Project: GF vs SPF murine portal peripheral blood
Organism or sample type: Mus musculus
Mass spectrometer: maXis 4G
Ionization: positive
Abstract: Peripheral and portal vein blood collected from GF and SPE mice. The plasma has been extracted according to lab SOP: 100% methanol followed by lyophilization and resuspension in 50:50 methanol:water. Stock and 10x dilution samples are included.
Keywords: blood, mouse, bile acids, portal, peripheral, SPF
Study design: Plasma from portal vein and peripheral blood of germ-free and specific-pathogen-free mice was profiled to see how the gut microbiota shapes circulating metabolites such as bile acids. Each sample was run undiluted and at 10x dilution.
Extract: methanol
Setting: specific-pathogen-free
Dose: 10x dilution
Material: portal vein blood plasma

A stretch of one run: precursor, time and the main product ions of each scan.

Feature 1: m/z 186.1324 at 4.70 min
s >40%: [163.1167 181.1282 145.1032 181.9523 127.0943]
m 10-40%: [75.0277 164.1215 173.9931 128.9520 161.9718 186.1341 163.0019 94.0384 93.0150 136.9307 162.0437 181.9775]
w <10%: [116.9518]

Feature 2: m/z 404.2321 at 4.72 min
s >40%: [89.0612 133.0885]
m 10-40%: [166.0900 131.0028 196.0854 177.9824 205.0921 371.2258 87.0473 157.0978 100.0544 265.1823 149.0611 357.1190 175.0940 257.1552 111.0440 210.1207]

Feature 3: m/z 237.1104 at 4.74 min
s >40%: [237.1121 123.0444]
m 10-40%: [177.0083 217.0599 151.9768 179.1088]
w <10%: [149.1206 153.9849 186.9220 212.9510 117.0080 195.0155 201.0048 131.0058 182.9114 157.1262 151.0041 194.9476]

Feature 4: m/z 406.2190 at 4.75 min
s >40%: [406.2194]
m 10-40%: [404.2096 133.0878]
w <10%: [89.0602 403.6975 147.0413 164.9897 144.0805 210.1146 313.1175 221.1250 237.1155 392.9172 305.8128 167.0949 283.0509 375.1964 322.9238]

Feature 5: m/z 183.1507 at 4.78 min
s >40%: [156.1390 183.1501]
m 10-40%: [141.9609 159.9698]
w <10%: [97.9710 157.1397 160.9709 85.0672 113.9672 164.9403 90.9541 99.9518 123.0809 81.0731 118.9446 149.0675 98.0135 109.1017]

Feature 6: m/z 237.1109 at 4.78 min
s >40%: [237.1127 123.0431]
m 10-40%: [165.0506]
w <10%: [155.0275 177.0090 150.9655 162.0509 149.0154 167.0192 188.9608 173.0127 195.0858 161.0982 109.0672 233.1864 146.0647 209.0033 216.8536]

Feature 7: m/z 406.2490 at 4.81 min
s >40%: [133.0881 89.0610 177.1151 155.1012]
m 10-40%: [80.0565 168.1069 146.0926 102.0690 199.1280 124.0812 90.0657 178.1189 221.1474]
w <10%: [87.0464 273.0096 222.1432 295.0187 380.0460]

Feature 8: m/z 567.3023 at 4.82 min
s >40%: [567.2997]
m 10-40%: [564.7920 564.2890 89.0614 133.0869 556.3077 565.3008]
w <10%: [556.8055 305.1605 155.0737 175.0970 331.1837 283.1471 283.1772 87.0458 565.7925 188.0666 219.1164]

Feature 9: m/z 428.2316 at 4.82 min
s >40%: [428.2321]
m 10-40%: [425.7186 426.2173]
w <10%: [210.1184 133.0891 426.7219 89.0651 99.0464 101.0576 417.7413 175.0961 366.9962 351.9011 179.0097 339.0471 338.9908 238.1514 405.0187]

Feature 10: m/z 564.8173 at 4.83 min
s >40%: [89.0617 133.0885 556.3105 556.8105 542.2778]
m 10-40%: [305.1603 177.1091 327.1673 557.3097 113.0597 349.1906 145.0195 233.0711 393.2129 557.2808 415.2296 239.1258 545.3073]

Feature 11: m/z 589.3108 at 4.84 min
s >40%: [589.3087 586.8070 586.3076]
m 10-40%: [89.0623 393.2059 133.0867 587.3079 349.1872 578.8279]
w <10%: [217.1041 287.1534 587.7943 177.1178 579.3212 189.0487 575.2552 87.0476 125.9827]

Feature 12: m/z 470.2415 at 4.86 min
s >40%: [470.2453]
m 10-40%: [467.7379 459.2451]
w <10%: [467.2356 133.0893 252.1324 274.1420 340.1830 89.0603 468.2467 437.2478 459.7498 145.0182 467.1889 306.6794 457.0075 153.0960 339.0313]

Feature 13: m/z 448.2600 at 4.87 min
s >40%: [133.0883 89.0617 439.7582]
m 10-40%: [375.9750 436.0205 134.0933 241.1428 197.1102 244.1560 90.0643 239.8609 177.1110 394.4678 188.9512 246.9841 307.1715 111.0756 410.8769]

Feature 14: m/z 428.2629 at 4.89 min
s >40%: [89.0613 133.0880]
m 10-40%: [177.1139 80.0564 165.0926 221.1397 239.0735 164.1187 238.8645 403.1950 199.1281 265.1618 259.8889 359.2447 373.1172 192.8841 338.9539 236.0206]

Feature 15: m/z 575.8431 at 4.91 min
s >40%: [89.0609 133.0867 393.2070 526.5010 177.1176]
m 10-40%: [305.1552 327.2015 567.8431 199.0989 221.1357 284.1857 349.0024 554.4749 250.9105 260.9936 187.0232 287.1278 490.0579]

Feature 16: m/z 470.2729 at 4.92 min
s >40%: [89.0612 133.0859]
m 10-40%: [175.1000 210.1176 446.1875 177.1118 239.0397 393.2126 137.0597 111.0466 276.1542 390.6534 188.9491 122.0690 362.9999 129.0512 391.1667 188.1045]

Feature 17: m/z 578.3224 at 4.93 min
s >40%: [89.0613 133.0887]
m 10-40%: [575.3151 175.0991 195.1248 221.1371 139.0745 87.0456 566.2789 129.0524 534.2014 249.0046 327.1681 551.2044 561.5314 210.9870 531.5066 175.0365]

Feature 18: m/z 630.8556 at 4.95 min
s >40%: [133.0864 89.0620 622.8440]
m 10-40%: [233.0690 627.7941 437.2392 195.1275 277.0967 87.0472 349.1824 305.1634 375.1964 276.0870 318.1941 111.0447 327.6710 231.9206 572.4456]

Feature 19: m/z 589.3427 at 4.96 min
s >40%: [133.0878 89.0612]
m 10-40%: [177.1155 87.0456 239.1491 195.1231]
w <10%: [371.2275 327.2000 175.1024 287.1526 586.8107 111.0462 415.2554 283.1804 331.1740 155.0741 419.2351 459.2784]

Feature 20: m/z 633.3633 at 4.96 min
s >40%: [630.3302 89.0611 133.0867 630.8322]
m 10-40%: [631.3317 177.1144 622.3495 622.8455 437.2274 608.8199 243.1243]
w <10%: [600.3339 287.1486 327.1793 87.0439 189.0444 155.0752 199.0971]

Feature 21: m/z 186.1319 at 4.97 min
s >40%: [163.1162]
m 10-40%: [127.0938 181.1287 145.1038 143.9224]
w <10%: [81.0736 128.9842 162.0067 186.1321 161.1016 127.9745 183.1290 111.0669 117.9397 144.9241 144.9892 100.9370 75.0293]

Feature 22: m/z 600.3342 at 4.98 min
s >40%: [133.0891]
m 10-40%: [175.0965 305.1568 481.2680 89.0610 134.0876 437.2475 293.1351 350.1857 525.2870 591.3176 393.0041 419.2328 333.0624 526.5087 228.1275 399.9598 525.7880]

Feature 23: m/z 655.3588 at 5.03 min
s >40%: [655.3502 652.3430]
m 10-40%: [652.8450 133.0884 89.0614 653.3449 644.3610 644.8617]
w <10%: [177.1129 653.8475 393.2082 481.2614 287.1520 189.0436 233.0721 525.2870 305.1605 645.3606]

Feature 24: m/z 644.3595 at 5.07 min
s >40%: [133.0865 89.0622 243.1242 393.2122 437.2342]
m 10-40%: [644.3621 349.1822 525.2914 177.1145 305.1628 188.1054 287.1516 569.3054 375.2070 633.3739 633.8795 481.2537 175.0968]

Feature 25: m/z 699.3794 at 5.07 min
s >40%: [699.3762]
m 10-40%: [696.3697 696.8673 697.3704 89.0619 133.0866]
w <10%: [393.2101 688.8882 688.3822 177.1158 437.2393 261.1317 674.3580 233.0716 305.1590 321.1198 217.1098 525.2687]

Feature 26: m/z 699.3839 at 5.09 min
s >40%: [699.3761 133.0882]
m 10-40%: [696.3704 89.0615 696.8741 697.3732 177.1132 688.8817]
w <10%: [674.3582 481.2621 437.2340 688.3818 674.8511 677.3644 685.3492 134.0888 697.8610 277.0992]

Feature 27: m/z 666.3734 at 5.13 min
s >40%: [177.1130 133.0867 89.0616 481.2613]
m 10-40%: [87.0469 349.1869 181.0876 287.1408 261.1329 393.2194 591.3053 331.1708 437.2262 438.2386 175.0955 525.2947 155.0751 130.0961]

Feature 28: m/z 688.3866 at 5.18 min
s >40%: [89.0607 133.0880]
m 10-40%: [177.1148 525.2858 569.3328 393.2111 688.3777 520.3331 274.1396 537.8111 685.8729 243.1201 474.6761 515.9258 352.3396 519.8732 111.0459 302.9414]

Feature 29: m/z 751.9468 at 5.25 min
s >40%: [133.0868 89.0616]
m 10-40%: [87.0460 177.1135 349.1811 437.2389 481.2598 393.2079 569.3127 525.2847 751.9494 287.1507 221.1345 743.4275 261.1300 113.0621]
w <10%: [243.1279 743.9423]

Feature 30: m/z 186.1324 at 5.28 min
s >40%: [163.1162]
m 10-40%: [127.0939 181.1279 145.1038 186.1333 75.0271 143.9212]
w <10%: [76.0282 99.0640 105.9353 84.9618 77.0052 143.9649 169.1599 166.9895 128.0974 89.9477 123.0125]

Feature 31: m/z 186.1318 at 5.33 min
s >40%: [163.1157]
m 10-40%: [145.1062 186.1327 181.1259 127.0936 75.0275]
w <10%: [181.9537 79.0222 89.0423 143.9256 163.9472 123.1217 77.0469 111.0488 167.1105 129.9947 129.0747 167.0299]

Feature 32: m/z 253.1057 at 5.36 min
s >40%: [123.0417 253.1067 137.0595 179.0670]
m 10-40%: [121.0633 165.0184 235.1070]
w <10%: [118.9972 177.0121 206.0792 211.0032 124.0419 194.0868 90.9754 189.9856 97.0675 237.1433 99.0421]

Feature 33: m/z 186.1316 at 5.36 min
s >40%: [163.1163 145.1046]
m 10-40%: [127.0947 181.1260 186.1338 75.0267 165.1142 164.1181]
w <10%: [144.9935 103.0584 123.9482 143.9228 146.9609 163.0004 181.9503 114.9722 161.1035 105.9381]

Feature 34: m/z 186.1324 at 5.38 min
s >40%: [163.1174]
m 10-40%: [127.0971 181.1286 145.1057 186.1309]
w <10%: [83.0874 75.0266 127.9713 181.9530 161.9271 163.9455 103.9468 157.9755 85.0293 89.0425 107.0616 118.0717 137.9651]

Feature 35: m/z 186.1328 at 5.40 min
s >40%: [163.1160]
m 10-40%: [181.1257 127.0972 145.1054 75.0274 164.1174]
w <10%: [186.1306 99.0635 79.0218 93.0384 165.1144 114.9672 162.0097 166.9489 157.0173 76.0287 146.9676 163.9362]

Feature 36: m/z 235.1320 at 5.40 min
s >40%: [235.1306]
m 10-40%: [123.0409 160.9985 185.9311 192.0234 99.9894 194.1215 198.0751 196.0118]
w <10%: [177.0865 219.0676 213.9720 100.9928 159.0172 165.9930 178.9756 155.9823 196.9807]

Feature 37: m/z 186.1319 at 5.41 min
s >40%: [163.1171]
m 10-40%: [145.1049 181.1265 127.0957 186.1327]
w <10%: [164.1173 144.9921 107.0548 141.0598 165.1165 109.0659 166.9449 75.0275 143.9234 161.9689 169.0876 101.0066 128.9525]

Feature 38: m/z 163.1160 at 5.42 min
s >40%: [128.0535 118.0239 163.1193 151.0701 137.0637 98.0101 116.9973 116.9692 159.0105]
m 10-40%: [142.0578 118.9825 145.1012 80.9467 139.9830 141.1328 154.9711]

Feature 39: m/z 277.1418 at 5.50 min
s >40%: [277.1422]
m 10-40%: [151.1051 233.0096 255.0191 206.9360 228.9448 192.9386 107.0914 137.0102]
w <10%: [81.0699 173.0519 200.0065 230.8843 113.9866 193.9170 241.9887 219.0999 186.9988]

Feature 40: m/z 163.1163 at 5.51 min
s >40%: [137.0573 149.0626 97.9900]
m 10-40%: [98.0190 145.0647 101.0369 140.9741 126.0311 128.0556 139.9865 139.0345 85.1039 127.0361 76.9984 89.0615 113.9649 160.0766 163.1176]

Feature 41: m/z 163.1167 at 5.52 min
s >40%: [140.0607 128.0520 163.1175 149.0627 137.0591 151.0584 145.0333 145.1012 151.0318]
m 10-40%: [137.0310 146.0598 158.0734 110.0393 107.0283 107.0494 95.0874 135.0380 81.0731]

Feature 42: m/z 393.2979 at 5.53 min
s >40%: [393.2979]
m 10-40%: [305.8861 193.0901 360.0093]
w <10%: [338.6968 352.0339 185.0659 158.9303 238.9193 283.1268 139.0071 257.1149 139.0788 223.0556 131.0012 274.0087 203.9707 301.2132]

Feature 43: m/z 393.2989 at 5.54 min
s >40%: [393.2971]
m 10-40%: [349.0160 131.0020 295.1965 172.9882 370.9791 307.0081 149.0058]
w <10%: [310.9730 345.1179 374.0063 202.9493 211.0654 347.0665 364.9125 124.1203 182.9831 214.0501]

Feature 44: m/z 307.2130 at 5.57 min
s >40%: [307.2136]
m 10-40%: [121.0162 153.0024 305.2510 118.9994 188.0016 267.0525 154.0042 156.0623 223.1215 181.0617 182.1449 234.8915 137.0111 169.0509 246.0374 228.1120 243.9754]

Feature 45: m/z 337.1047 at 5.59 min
s >40%: [337.1049]
m 10-40%: [149.0149 332.2185 309.9838 279.0058 190.0144 127.1117 265.0666 290.8430 294.0974 193.0059 208.9068]
w <10%: [271.1214 203.8785 234.0975 297.1269 129.0667 209.0807]

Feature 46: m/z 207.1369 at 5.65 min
s >40%: [207.1369]
m 10-40%: [84.9623 185.0294]
w <10%: [167.0217 145.0553 153.0920 203.0108 125.9851 159.9456 166.9791 172.0199 175.0413 140.0115 100.9918 149.0132 83.0882 138.0070 123.0133]

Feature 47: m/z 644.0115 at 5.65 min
s >40%: [89.0617]
m 10-40%: [133.0874 177.1156 349.1856 563.5635 419.2359 524.9702 404.9391 223.0500 641.3979 219.7454 541.8093 151.0106 283.1736 422.0279 87.0431 160.9263 371.2259]

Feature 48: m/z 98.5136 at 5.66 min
s >40%: [87.0055]
w <10%: [96.0107 80.0213 93.0401 81.0713 96.0755]

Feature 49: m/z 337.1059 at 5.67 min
s >40%: [337.1021]
m 10-40%: [167.0199 332.2220 212.9259 117.9581 221.9847 209.8748 237.0933 308.0711 153.0241 166.1378 176.9415 215.9679 331.2243 219.9190 234.8438 335.2574 239.0589]

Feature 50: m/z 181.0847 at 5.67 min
s >40%: [141.9617 159.9712 123.0427 157.9337 141.9225 113.9634 177.9862 146.0417 97.9934 128.0520 135.0774 136.9389]
m 10-40%: [133.0076 164.9795 163.0742 117.0727 139.9232 153.9562]

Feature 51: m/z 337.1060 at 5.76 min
s >40%: [337.1067]
m 10-40%: [335.1755 305.8570 335.2289 186.9906 315.9413 281.9946 284.9783 323.9318 102.0555 210.0317 246.8892 131.0017 169.0219 277.1424 334.9609 275.1203 319.3976]

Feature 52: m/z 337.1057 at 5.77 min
s >40%: [337.1056]
m 10-40%: [298.0298 193.0018 131.0025 234.9933]
w <10%: [335.1859 174.0833 284.1034 241.0679 317.2218 121.9449 240.0030 207.0204 119.0103 229.9959 109.1004 219.0398 318.9420]

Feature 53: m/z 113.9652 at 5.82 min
s >40%: [113.9656 91.0033 90.9481]
m 10-40%: [92.0016 108.9586 99.1209 100.0289 112.0784 111.0467 100.9830 100.9448 103.9472 81.9980 88.0269 82.9939 100.0066]
w <10%: [97.1014 85.0781]

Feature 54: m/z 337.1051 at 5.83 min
s >40%: [337.1048]
m 10-40%: [195.0166 294.8928]
w <10%: [109.0652 139.0132 130.9969 277.1390 331.2169 263.0333 84.0834 189.0610 248.8484 260.0384 227.1059 306.9295 303.1193 335.2200 212.0933]

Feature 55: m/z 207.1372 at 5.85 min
s >40%: [207.1377]
m 10-40%: [84.9609 149.0139 109.1055 175.1055]
w <10%: [139.9996 166.9864 85.9654 162.9146 192.9342 146.9955 166.0977 131.9352 143.9942 183.0271 149.0933 179.1271 183.0888]

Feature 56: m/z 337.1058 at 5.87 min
s >40%: [337.1058]
m 10-40%: [335.1862]
w <10%: [85.0148 180.0696 115.0558 284.1323 221.0986 204.0769 281.9576 280.9371 144.0550 208.9932 227.0374 201.0594 261.9447 271.1095 179.0324 233.1815]

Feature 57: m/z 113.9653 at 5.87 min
s >40%: [113.9656]
m 10-40%: [91.0023 108.9598 111.9664 75.0293 100.9453 86.0149 82.9956 91.9996]
w <10%: [91.9483]

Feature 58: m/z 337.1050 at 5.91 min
s >40%: [337.1034]
m 10-40%: [144.9865 131.0059 149.0161 117.9525 169.9669 314.1036 246.0725 191.0222 241.1214 260.0043 316.9124 279.1604 231.9850 295.0822 203.0720 218.8738 239.0454]

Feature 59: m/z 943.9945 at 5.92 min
s >40%: [943.9817]
m 10-40%: [155.0679 464.8805 201.0445 831.5942 708.3110 807.7914 591.3571 616.3475 257.9664 792.7982 413.1166 626.9155 758.0765 492.8085 681.3951 315.9875 481.9663]

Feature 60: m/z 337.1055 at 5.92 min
s >40%: [337.1080]
m 10-40%: [331.2148 211.0953 313.2028 320.0490 156.9828 213.8869 213.9921 315.0462]
w <10%: [223.0945 139.0108 193.0480 335.1316 84.9602 133.0689 242.0703 263.9513 332.2190]
